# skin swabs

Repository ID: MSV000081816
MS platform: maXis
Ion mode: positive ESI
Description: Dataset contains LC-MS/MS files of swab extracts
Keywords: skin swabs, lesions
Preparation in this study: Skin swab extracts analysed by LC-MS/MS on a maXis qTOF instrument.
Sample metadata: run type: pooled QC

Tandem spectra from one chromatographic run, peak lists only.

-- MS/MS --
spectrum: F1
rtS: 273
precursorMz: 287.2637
Mass	RA (%)
109.970	1
226.217	37
226.251	5
227.211	5
228.122	5
229.155	5
239.933	4
243.210	6
270.791	1
285.178	6
287.268	100

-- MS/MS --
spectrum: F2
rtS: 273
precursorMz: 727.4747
Mass	RA (%)
87.041	23
136.075	19
264.158	21
295.143	26
295.214	18
327.196	20
407.184	20
457.675	23
521.079	23
640.075	19
668.280	23
711.482	20
725.471	31
727.485	100

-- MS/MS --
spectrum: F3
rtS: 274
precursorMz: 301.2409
Mass	RA (%)
138.128	7
194.118	6
224.095	6
224.148	8
226.219	100
236.238	5
241.192	6
254.201	5
257.098	7
266.248	22
284.224	10
284.260	9
299.133	4
301.244	42

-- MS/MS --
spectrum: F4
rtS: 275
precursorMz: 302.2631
Mass	RA (%)
112.074	17
137.084	13
137.139	19
183.169	10
226.218	74
239.140	10
242.256	16
248.235	13
264.233	15
266.249	100
267.245	22
284.254	13
285.225	14
302.259	14

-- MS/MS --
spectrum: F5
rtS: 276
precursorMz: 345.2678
Mass	RA (%)
96.078	2
140.066	2
163.112	1
164.108	1
226.217	100
227.218	24
228.120	1
240.233	7
241.237	4
243.168	1
265.232	1
299.271	2
343.211	4
343.298	2

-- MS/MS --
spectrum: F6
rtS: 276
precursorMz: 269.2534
Mass	RA (%)
225.233	59
251.159	53
251.198	100
252.244	54

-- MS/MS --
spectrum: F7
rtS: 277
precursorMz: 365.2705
Mass	RA (%)
89.063	9
123.070	8
126.051	13
183.173	7
205.092	9
215.149	7
231.042	9
240.231	83
262.214	54
263.215	20
307.271	100
308.274	18
322.323	9
348.310	8

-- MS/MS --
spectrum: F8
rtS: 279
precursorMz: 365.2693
Mass	RA (%)
144.173	35
151.096	37
194.009	39
203.100	30
240.229	47
262.217	87
282.164	30
285.198	40
304.192	36
307.274	100
309.287	39
329.178	32
349.190	33
349.268	30

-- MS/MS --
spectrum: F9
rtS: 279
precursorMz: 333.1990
Mass	RA (%)
107.083	61
121.101	81
131.091	58
143.080	62
155.101	94
189.168	90
199.155	77
213.132	57
243.172	64
255.176	76
271.203	100
315.193	89
317.209	77
331.207	64

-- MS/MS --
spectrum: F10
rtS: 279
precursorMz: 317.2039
Mass	RA (%)
159.132	17
163.119	19
187.154	15
193.116	17
213.169	17
223.147	14
243.210	32
271.212	31
272.217	26
275.166	15
290.164	16
299.205	20
300.203	14
317.209	100

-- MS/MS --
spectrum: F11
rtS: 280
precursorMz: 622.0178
Mass	RA (%)
89.059	100
173.126	54
239.139	68
245.943	66
251.062	65
267.957	54
274.929	92
289.935	70
317.154	69
371.968	63
397.122	55
471.492	65
475.985	64
558.017	65

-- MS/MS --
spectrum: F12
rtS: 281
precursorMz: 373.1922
Mass	RA (%)
103.067	15
200.030	58
207.882	76
247.127	22
290.220	45
298.068	65
299.189	12
303.054	57
313.204	52
315.152	18
371.196	100
371.274	31
